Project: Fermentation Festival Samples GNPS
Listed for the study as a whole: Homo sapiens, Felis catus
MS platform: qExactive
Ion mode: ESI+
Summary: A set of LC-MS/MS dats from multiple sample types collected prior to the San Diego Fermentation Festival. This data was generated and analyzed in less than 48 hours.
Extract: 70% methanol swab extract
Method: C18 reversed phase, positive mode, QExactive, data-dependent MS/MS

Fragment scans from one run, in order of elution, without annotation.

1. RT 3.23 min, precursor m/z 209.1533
m/z 105.0701,204; 107.0493,222; 107.0857,698; 117.0699,196; 119.0856,308; 121.0649,361; 121.1011,343; 123.0804,214; 125.0597,181; 131.0855,164; 133.1010,287; 135.1167,1000; 145.1009,773; 149.0596,307; 151.1115,341; 163.1114,913; 191.1428,193; 209.1532,164

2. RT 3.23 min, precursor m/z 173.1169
m/z 101.0600,95; 109.1013,760; 113.0599,119; 117.0704,59; 119.0856,420; 122.0190,145; 127.1119,109; 131.0856,174; 132.0036,82; 137.0960,501; 145.1013,111; 150.0140,359; 155.1064,1000

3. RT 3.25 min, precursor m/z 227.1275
m/z 107.0494,50; 107.0857,187; 109.1014,129; 119.0856,106; 121.1012,148; 123.0805,88; 125.0961,64; 133.1010,52; 135.0803,46; 135.1167,564; 145.1010,288; 151.1115,80; 163.1115,1000; 173.1321,48; 181.1220,175; 209.1170,65; 209.1530,76; 227.1273,708

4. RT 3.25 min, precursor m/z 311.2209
m/z 105.0701,484; 107.0857,1000; 109.1013,453; 119.0856,346; 123.0804,571; 125.0960,828; 127.1117,871; 133.1010,399; 147.1165,354; 149.0960,353; 155.1063,586; 165.1271,494; 175.1479,620; 189.1269,540; 193.1583,746; 225.1116,382; 275.1995,642; 293.2103,326

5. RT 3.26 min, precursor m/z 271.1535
m/z 105.0702,145; 107.0857,251; 109.0650,58; 109.1013,545; 123.1168,142; 125.0961,48; 127.0754,53; 133.1011,1000; 151.1115,570; 155.1065,58; 169.1219,96; 225.0595,203; 235.0428,73; 235.1323,52; 247.0849,49; 253.0548,92; 253.1434,123; 271.1525,182

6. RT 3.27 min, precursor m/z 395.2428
m/z 107.0855,125; 109.0649,112; 109.1011,105; 121.1013,92; 123.0804,104; 125.0960,315; 127.0754,104; 127.1117,218; 133.1008,93; 149.0957,103; 153.0915,102; 155.1066,151; 163.1115,106; 165.1275,109; 209.1178,108; 377.1887,128; 377.2325,196; 395.2405,1000

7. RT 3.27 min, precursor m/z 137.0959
m/z 107.0858,32; 109.0650,102; 109.1013,452; 117.0698,30; 119.0856,336; 137.0959,1000

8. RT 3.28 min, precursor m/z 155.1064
m/z 101.0599,100; 109.0649,46; 109.1013,1000; 113.0598,159; 113.9639,72; 119.0857,323; 127.1117,248; 137.0959,345; 155.1064,248

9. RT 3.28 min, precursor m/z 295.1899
m/z 107.0858,42; 121.0649,48; 121.1012,121; 123.0804,49; 125.0596,248; 127.1117,233; 135.1167,45; 155.1064,98; 163.1114,153; 173.0959,46; 179.1064,46; 181.1220,152; 191.1064,206; 209.1169,1000; 211.0752,52; 259.1687,47; 277.1788,58; 295.1876,47

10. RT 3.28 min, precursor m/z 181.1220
m/z 105.0704,124; 107.0494,179; 107.0857,512; 109.1013,68; 111.0442,327; 117.0701,176; 119.0856,170; 121.0649,265; 121.1012,720; 125.0594,94; 135.0803,1000; 135.1167,807; 139.9819,145; 145.1010,492; 163.0751,505; 163.1114,883; 171.0645,95; 181.1220,687

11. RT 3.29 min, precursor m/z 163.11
m/z 105.0337,347; 116.9663,138; 139.9819,1000; 145.1010,63; 163.1115,109

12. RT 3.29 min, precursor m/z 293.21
m/z 105.0701,545; 107.0857,1000; 109.1014,396; 119.0856,429; 123.0804,748; 125.0961,635; 127.1117,951; 133.1010,417; 137.0957,408; 147.1165,374; 149.0958,549; 151.1116,554; 155.1062,405; 175.1477,539; 189.1270,575; 193.1587,442; 275.2000,637; 293.2100,612

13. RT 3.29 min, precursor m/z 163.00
m/z 105.0338,470; 116.9663,162; 139.9820,1000; 145.1010,59

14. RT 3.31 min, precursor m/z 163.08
m/z 105.0338,1000; 116.9662,149; 139.9820,958

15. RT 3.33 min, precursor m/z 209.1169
m/z 106.0415,439; 107.0857,734; 119.0855,384; 121.0648,744; 121.1012,562; 123.0805,683; 125.0597,599; 133.1010,637; 135.1167,770; 145.1010,701; 149.0596,1000; 149.0958,375; 151.1116,623; 153.0907,387; 163.1114,907; 177.0545,519; 191.1427,329; 209.1164,486

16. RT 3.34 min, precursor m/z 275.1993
m/z 105.0701,176; 107.0858,205; 109.1013,131; 119.0858,266; 123.0805,142; 131.0851,178; 133.1011,281; 135.0807,132; 145.1009,140; 147.1167,316; 159.1164,233; 169.1010,129; 171.1166,142; 173.1322,134; 177.1268,211; 189.1271,1000; 257.1905,214; 275.2000,806

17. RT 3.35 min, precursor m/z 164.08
m/z 105.0338,454; 106.0371,1000; 116.9664,47; 117.9662,56; 139.9820,80; 140.9818,262; 164.0785,599

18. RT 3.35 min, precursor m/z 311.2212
m/z 105.0701,479; 107.0858,989; 109.1013,382; 123.0805,459; 125.0961,1000; 127.1117,820; 133.1011,305; 147.1167,312; 149.0959,278; 151.1115,315; 155.1064,634; 165.1271,381; 175.1479,794; 189.1271,565; 193.1585,931; 211.1689,413; 275.2000,439; 293.2099,348

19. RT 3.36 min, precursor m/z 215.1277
m/z 105.0702,240; 107.0857,249; 109.0642,69; 109.1015,762; 111.0808,77; 119.0856,84; 123.0801,100; 123.1169,121; 127.1117,94; 133.1013,1000; 145.1018,82; 151.1116,443; 157.1007,85; 161.1314,76; 173.1326,78; 197.1165,87; 197.1324,71; 215.1249,86

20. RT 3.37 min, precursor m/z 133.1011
m/z 105.0701,1000; 131.0852,53; 133.1011,978

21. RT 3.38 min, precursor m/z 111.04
m/z 111.0443,280; 111.0806,1000

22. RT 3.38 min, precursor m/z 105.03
m/z 103.0544,27; 105.0337,1000

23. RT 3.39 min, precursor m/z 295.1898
m/z 121.0648,48; 121.1012,118; 123.0805,54; 125.0597,215; 127.1117,214; 135.1167,57; 145.1013,42; 155.1064,94; 163.1115,172; 173.0956,52; 179.1059,43; 181.1221,152; 191.1063,198; 209.1169,1000; 277.1793,64

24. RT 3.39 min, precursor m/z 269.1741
m/z 101.0599,323; 105.0700,307; 107.0857,1000; 111.0805,298; 121.1013,443; 125.0960,335; 127.0752,276; 131.0855,795; 133.1012,351; 135.1167,324; 149.0960,683; 149.1322,472; 159.1168,517; 173.1327,360; 215.1433,273; 233.1532,665; 251.1642,328; 269.1736,421

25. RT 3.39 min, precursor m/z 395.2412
m/z 107.0858,183; 109.0653,148; 109.1013,137; 121.1013,170; 123.0805,143; 125.0963,295; 127.1118,327; 133.1013,127; 137.0960,209; 147.1166,138; 149.0959,198; 153.0912,143; 155.1066,159; 163.1113,181; 165.1273,134; 209.1166,251; 377.2310,135; 395.2391,1000

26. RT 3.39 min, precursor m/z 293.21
m/z 105.0701,539; 107.0857,988; 109.1013,299; 119.0856,386; 123.0804,834; 125.0960,683; 127.1116,1000; 133.1010,371; 135.1165,363; 147.1165,440; 149.0959,590; 151.1114,455; 155.1064,473; 175.1478,559; 189.1270,677; 193.1586,540; 275.1998,554; 293.2099,439

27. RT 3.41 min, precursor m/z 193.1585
m/z 105.0701,93; 107.0857,203; 119.0856,196; 123.1168,51; 133.1011,403; 135.1167,1000; 137.0959,61; 147.1167,90; 161.0594,50; 175.1479,483; 193.1584,260

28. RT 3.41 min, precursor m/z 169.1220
m/z 105.0338,365; 105.0701,267; 106.0370,76; 107.0857,506; 109.0650,148; 109.1013,1000; 111.0805,56; 113.0600,70; 123.0806,63; 123.1168,239; 125.0959,66; 127.0753,74; 133.0170,102; 133.1010,546; 141.1272,102; 151.0278,41; 151.1115,403; 169.1222,133

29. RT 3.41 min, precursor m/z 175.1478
m/z 105.0702,169; 107.0858,54; 119.0856,409; 131.0857,29; 133.1011,526; 143.0717,23; 147.1166,109; 157.1005,38; 175.1479,1000

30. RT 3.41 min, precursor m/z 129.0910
m/z 101.0600,70; 105.9554,43; 111.0806,523; 111.9684,53; 129.0910,1000

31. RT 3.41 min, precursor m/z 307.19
m/z 109.0650,51; 119.0858,47; 121.0650,63; 123.0805,71; 125.0960,43; 133.1012,43; 135.0805,65; 137.0962,58; 145.1008,48; 151.0747,44; 163.0752,59; 163.1117,65; 165.0907,41; 193.1219,43; 199.0414,45; 271.1689,64; 289.1794,154; 307.1868,1000

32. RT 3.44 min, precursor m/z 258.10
m/z 105.0337,1000; 106.0370,47; 133.0171,74; 163.0752,84; 179.0012,170; 191.0587,245; 197.0118,764; 209.0683,56; 215.0223,282; 237.0432,78; 249.1008,57; 258.1004,61

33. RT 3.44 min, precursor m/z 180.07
m/z 105.0337,1000; 115.0067,64; 133.0171,197; 151.0276,81

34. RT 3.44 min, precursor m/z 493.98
m/z 102.0678,346; 111.0728,41; 117.0701,43; 124.0809,205; 133.0859,1000; 146.0941,59; 155.0982,44; 177.1119,226; 245.1367,43; 476.2666,44

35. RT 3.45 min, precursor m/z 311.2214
m/z 107.0857,148; 109.1014,141; 121.1011,94; 123.0805,214; 125.0596,87; 125.0961,1000; 127.1116,129; 133.1012,101; 149.0594,116; 149.0961,105; 151.1116,105; 153.0908,101; 155.1061,99; 163.1111,141; 181.1221,122; 189.1269,97; 275.1999,161; 293.2104,116

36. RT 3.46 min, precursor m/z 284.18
m/z 105.0337,465; 105.0704,40; 106.0370,61; 125.0956,61; 163.0753,1000; 244.0640,215; 248.1710,44; 249.1479,169; 269.8913,52

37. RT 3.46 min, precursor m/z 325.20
m/z 107.0858,191; 109.0650,196; 109.1013,146; 119.0855,148; 121.0649,173; 123.0806,255; 125.0962,171; 137.0959,189; 145.1010,156; 149.0960,163; 151.0751,161; 155.1062,148; 163.1116,159; 193.1221,156; 271.1685,191; 289.1787,379; 307.1890,246; 325.1975,1000

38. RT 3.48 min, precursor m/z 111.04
m/z 100.0108,1000

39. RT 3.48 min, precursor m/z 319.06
m/z 105.0337,122; 220.9920,193; 243.0126,172; 261.0232,1000; 275.0388,49; 301.0546,42

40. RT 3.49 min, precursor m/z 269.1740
m/z 105.0702,179; 107.0857,826; 109.1013,170; 111.0806,322; 117.0701,275; 121.1012,501; 127.1117,220; 131.0854,538; 133.1011,444; 135.1168,400; 149.0960,217; 149.1322,1000; 159.1165,965; 161.1323,163; 165.1271,501; 177.1271,438; 195.1376,236; 269.1742,754

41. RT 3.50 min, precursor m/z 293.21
m/z 105.0701,354; 107.0857,567; 109.1013,262; 119.0856,406; 121.1011,258; 123.0806,259; 125.0961,256; 131.0854,265; 133.1012,423; 145.1010,312; 147.1165,440; 149.0957,375; 151.1116,290; 159.1165,242; 163.1114,329; 257.1893,262; 275.1997,1000; 293.2098,272

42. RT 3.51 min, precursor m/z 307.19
m/z 107.0859,65; 109.0648,47; 121.1018,44; 123.0805,52; 133.1009,50; 135.0804,49; 137.0960,50; 139.0750,62; 145.1012,60; 149.0959,66; 163.0753,54; 163.1114,113; 191.1071,46; 205.1219,52; 261.1853,64; 271.1683,74; 289.1792,153; 307.1870,1000

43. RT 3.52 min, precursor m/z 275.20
m/z 105.0701,372; 107.0857,163; 109.1013,107; 119.0856,337; 121.1012,122; 131.0855,169; 133.1011,506; 135.0806,77; 145.1010,203; 147.1165,372; 149.0958,114; 159.1165,156; 161.1323,132; 163.1115,110; 173.1316,86; 239.1787,103; 257.1895,176; 275.2000,1000

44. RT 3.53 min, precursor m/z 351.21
m/z 105.0701,75; 107.0856,98; 109.1015,58; 111.0806,99; 119.0857,86; 121.1014,76; 125.0957,60; 133.1011,92; 135.1167,70; 147.1166,105; 151.1117,69; 161.1322,81; 175.1480,57; 183.1011,59; 259.2054,80; 277.2158,105; 333.2050,70; 351.2137,1000

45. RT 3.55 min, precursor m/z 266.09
m/z 105.0337,1000; 106.0369,41; 130.9789,188; 148.9893,77; 150.9836,137; 163.0751,302; 182.9735,124; 200.9846,62; 209.0258,75; 212.9843,120; 235.0047,288; 253.0152,571

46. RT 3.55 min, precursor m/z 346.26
m/z 105.0701,223; 107.0857,581; 109.1013,540; 119.0856,292; 121.1011,314; 123.0805,372; 125.0960,404; 133.1011,415; 135.1165,252; 147.1165,284; 149.0960,420; 149.1323,478; 155.1063,588; 159.1165,291; 173.1171,1000; 195.1377,491; 260.0275,223; 275.2000,890

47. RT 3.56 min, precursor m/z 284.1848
m/z 105.0337,468; 106.0371,165; 163.0751,1000; 197.0123,59; 244.0634,215

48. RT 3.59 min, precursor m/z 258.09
m/z 105.0337,938; 133.0171,52; 160.9902,83; 163.0752,70; 173.0481,58; 179.0012,559; 191.0588,341; 197.0118,1000; 197.0822,55; 209.0696,83; 215.0220,279; 237.0418,73

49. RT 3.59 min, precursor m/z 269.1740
m/z 105.0700,125; 107.0857,582; 109.1013,109; 111.0806,225; 117.0700,299; 121.1011,413; 123.1171,104; 131.0854,282; 133.1011,388; 135.1167,381; 149.1323,1000; 159.1165,943; 161.1322,173; 165.1272,152; 177.1272,354; 179.1431,92; 195.1379,229; 269.1743,731

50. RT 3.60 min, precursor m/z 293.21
m/z 105.0701,262; 107.0857,492; 109.0650,160; 109.1013,190; 119.0856,302; 121.1012,214; 125.0961,213; 131.0854,179; 133.1010,373; 145.1009,208; 147.1166,317; 149.0959,277; 151.1114,183; 159.1165,189; 163.1114,187; 257.1894,185; 275.1998,1000; 293.2101,220

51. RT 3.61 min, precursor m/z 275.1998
m/z 105.0701,316; 107.0856,135; 109.1014,76; 117.0699,69; 119.0856,320; 121.1012,102; 131.0854,139; 133.1010,530; 145.1010,192; 147.1166,290; 149.0959,89; 159.1165,127; 161.1322,99; 163.1113,93; 173.1325,75; 239.1787,106; 257.1895,148; 275.2000,1000

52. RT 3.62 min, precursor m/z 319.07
m/z 105.0337,146; 220.9919,257; 243.0126,193; 261.0231,1000; 275.0386,349; 301.0543,182

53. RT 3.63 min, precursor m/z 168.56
m/z 105.0337,1000; 106.0370,41; 112.9911,71; 115.0066,80; 131.0015,56; 133.0171,89

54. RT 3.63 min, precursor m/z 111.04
m/z 101.0972,1000

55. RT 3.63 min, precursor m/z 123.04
m/z 105.0338,1000; 105.0442,129

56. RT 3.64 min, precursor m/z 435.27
m/z 173.1169,109; 235.0943,114; 251.1246,123; 293.1351,89; 319.1509,1000; 335.1825,316; 361.1619,133; 377.1864,229; 377.2343,246; 417.2641,319

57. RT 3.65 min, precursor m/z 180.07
m/z 105.0338,1000; 106.0370,41; 112.9912,57; 131.0015,61; 133.0172,68; 173.0482,125

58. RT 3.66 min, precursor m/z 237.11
m/z 105.0337,1000; 115.0754,157; 163.0750,600

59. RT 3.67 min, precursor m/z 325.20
m/z 107.0494,856; 107.0856,446; 109.1013,430; 119.0856,398; 123.0803,443; 125.0963,498; 133.0646,623; 137.0958,531; 153.0543,427; 163.1114,387; 165.0910,428; 177.0543,545; 178.0621,510; 261.1839,376; 271.1691,382; 289.1796,1000; 307.1881,522; 325.1967,793

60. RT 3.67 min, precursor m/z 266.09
m/z 105.0336,796; 121.1009,51; 150.9838,185; 163.0751,319; 173.0971,50; 194.9733,65; 207.0314,63; 209.0257,97; 212.9842,203; 235.0047,473; 248.1689,59; 253.0150,1000

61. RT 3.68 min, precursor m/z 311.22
m/z 105.0700,278; 107.0857,805; 109.1015,391; 111.0805,326; 119.0855,271; 121.1011,337; 123.0805,356; 125.0960,1000; 133.1008,398; 149.0959,347; 151.1116,324; 159.1165,270; 161.0958,304; 163.1113,354; 177.1272,304; 189.1116,406; 275.1999,886; 293.2102,611

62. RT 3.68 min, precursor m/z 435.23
m/z 125.0961,40; 235.0940,93; 251.1245,78; 291.1927,47; 293.1357,104; 319.1508,1000; 335.1811,93; 361.1616,100; 377.1919,224; 377.2305,148; 417.2637,264

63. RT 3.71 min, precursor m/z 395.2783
m/z 107.0857,429; 109.0647,318; 109.1014,323; 119.0854,273; 123.0804,305; 125.0961,596; 127.0749,266; 127.1116,1000; 133.1012,320; 147.1168,270; 153.0905,377; 155.1063,623; 171.1162,406; 189.1266,315; 207.1015,259; 209.1165,500; 225.1110,300; 395.2792,352

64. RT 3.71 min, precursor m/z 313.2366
m/z 105.0700,342; 107.0857,790; 109.1013,819; 111.0805,530; 119.0855,450; 121.1012,672; 125.0960,677; 133.1010,604; 135.1166,599; 137.0959,389; 139.1115,573; 147.1166,638; 149.1323,701; 151.1116,437; 161.1322,370; 165.1271,427; 173.1169,279; 277.2153,1000

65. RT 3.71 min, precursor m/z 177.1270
m/z 105.0701,58; 107.0857,64; 109.0651,23; 111.0809,18; 117.0699,113; 119.0856,31; 121.0648,23; 121.1012,52; 131.0854,129; 133.1010,208; 135.0804,45; 135.1166,69; 149.0231,42; 149.0957,24; 149.1322,149; 159.1165,388; 177.1271,1000

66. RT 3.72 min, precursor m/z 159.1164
m/z 105.0338,30; 105.0701,63; 115.0541,12; 117.0699,267; 128.9506,37; 131.0854,302; 135.9449,25; 144.0930,16; 146.9610,17; 157.1007,13; 159.1165,1000

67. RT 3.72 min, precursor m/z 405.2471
m/z 107.0857,192; 125.0960,1000; 135.0803,63; 143.1063,154; 153.0908,125; 171.1013,236; 189.1117,883; 199.1324,54; 217.1429,431; 227.1271,427; 245.1378,415; 369.2269,148; 387.2381,263

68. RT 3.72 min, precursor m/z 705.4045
m/z 253.0542,217; 257.0639,86; 261.1076,160; 275.0751,238; 279.0698,436; 293.0856,305; 339.1432,373; 357.1534,521; 357.2004,137; 375.1638,1000; 375.2114,600; 393.1524,220; 411.1629,236; 429.1751,157; 433.1838,265; 451.1944,249; 515.2626,154; 533.2746,92

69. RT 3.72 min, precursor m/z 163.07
m/z 105.0337,1000; 116.9662,59; 139.9819,501

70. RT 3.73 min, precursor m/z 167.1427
m/z 107.0857,171; 109.1013,40; 111.0806,115; 121.1010,104; 149.0230,45; 149.1322,693; 167.1427,1000

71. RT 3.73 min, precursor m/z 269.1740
m/z 107.0856,607; 109.1013,166; 111.0806,218; 117.0698,160; 121.1012,446; 125.0958,123; 131.0854,181; 133.1011,183; 135.1166,208; 139.1116,118; 149.1322,1000; 156.9897,117; 159.1165,392; 165.1269,189; 177.1273,183; 183.1012,136; 233.1530,115; 269.1748,294

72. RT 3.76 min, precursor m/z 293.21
m/z 105.0701,231; 107.0857,343; 109.1013,278; 119.0856,290; 123.0417,236; 123.0806,237; 125.0961,240; 133.1010,286; 137.0957,262; 145.1010,222; 147.1165,269; 149.0959,379; 151.1115,576; 159.1165,226; 163.1115,288; 177.1271,220; 275.1997,781; 293.2103,1000

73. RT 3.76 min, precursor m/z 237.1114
m/z 105.0337,671; 115.0755,1000; 125.0234,56; 163.0750,407

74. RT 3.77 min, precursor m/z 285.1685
m/z 105.0701,124; 107.0493,86; 107.0855,172; 111.0807,198; 119.0856,184; 121.1012,142; 123.0803,100; 125.0960,117; 131.0855,115; 133.1011,111; 147.1166,288; 149.0961,131; 157.1009,298; 165.1272,99; 175.1114,423; 193.1220,1000; 211.1325,463; 285.1686,234
